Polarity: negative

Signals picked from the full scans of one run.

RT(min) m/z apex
17.30 406.276 4.8e1
17.33 115.918 4.7e2
17.33 117.924 5.2e1
17.34 234.826 6.9e1
17.36 113.928 4.7e1
17.39 698.523 4.6e1
17.40 697.525 8.1e1
17.43 467.327 7.2e1
17.45 135.898 4.7e1
17.47 136.894 1.4e2
17.49 199.855 7.5e1
17.53 134.895 2.9e2
17.54 101.935 4.9e1
17.57 200.858 9.9e1
17.61 669.498 1.5e2
17.61 134.867 6.7e1
17.61 465.350 6.9e1
17.61 114.939 6.2e1
17.62 144.926 6.2e1
17.63 132.871 6.9e1
17.64 405.274 2.4e2
17.64 125.903 5.9e1
17.67 805.630 8.4e1
17.67 699.511 5.5e1
17.68 465.343 5.4e1
17.72 697.495 3.1e2
17.75 200.862 7.7e1
17.80 406.272 5.7e1
17.81 117.930 5.2e1
17.82 100.915 4.9e2
17.82 114.941 2.7e2
17.82 646.662 2.1e2
17.83 180.864 7.2e2
17.83 178.867 6.1e2
17.83 182.863 5.4e2
17.83 138.871 3.6e2
17.83 326.764 2.6e2
17.83 184.863 2.3e2
17.83 324.765 2.0e2
17.83 140.871 1.7e2
17.83 145.934 8.1e1
17.83 170.835 6.6e2
17.83 168.838 4.7e2
17.83 174.832 3.2e2
17.83 274.865 5.2e1
17.84 172.834 2.8e2
17.84 102.950 9.3e1
17.84 115.923 8.2e1
17.85 207.838 5.0e1
17.87 241.801 1.4e2
17.88 201.805 2.8e2
17.88 134.895 1.9e2
17.88 158.849 1.3e2
17.88 166.838 8.1e1
17.88 198.817 7.0e1
17.88 262.768 5.0e1
17.88 164.839 3.5e2
17.89 141.871 7.3e1
17.89 178.839 6.4e1
17.90 125.876 1.6e2
17.90 127.873 1.1e2
17.90 126.883 1.0e2
17.91 128.882 7.0e1
17.91 163.846 4.8e1
17.93 128.880 6.1e1
17.93 287.803 4.8e1
17.94 136.871 4.7e1
17.94 136.913 7.0e1
17.94 297.835 5.2e1
17.95 253.842 5.7e1
17.96 180.902 8.3e1
17.97 469.790 6.2e1
17.97 174.878 5.3e1
17.97 541.715 5.0e1
17.98 570.709 7.5e1
17.99 263.870 1.1e2
17.99 173.874 8.8e1
17.99 174.881 5.1e1
17.99 102.950 1.5e2
17.99 307.861 1.1e2
18.00 263.869 1.1e2
18.00 217.865 9.4e1
18.00 615.709 5.2e1
18.00 145.932 4.9e1
18.01 190.931 1.4e2
18.01 262.861 9.6e1
18.02 453.788 6.2e1
18.04 218.868 7.0e1
18.06 146.940 1.1e2
18.08 352.860 5.7e1
18.10 218.872 5.6e1
18.10 137.011 5.1e1
18.10 174.878 4.6e1
18.31 263.871 4.8e1
18.46 137.010 5.6e1
19.25 137.013 5.4e1
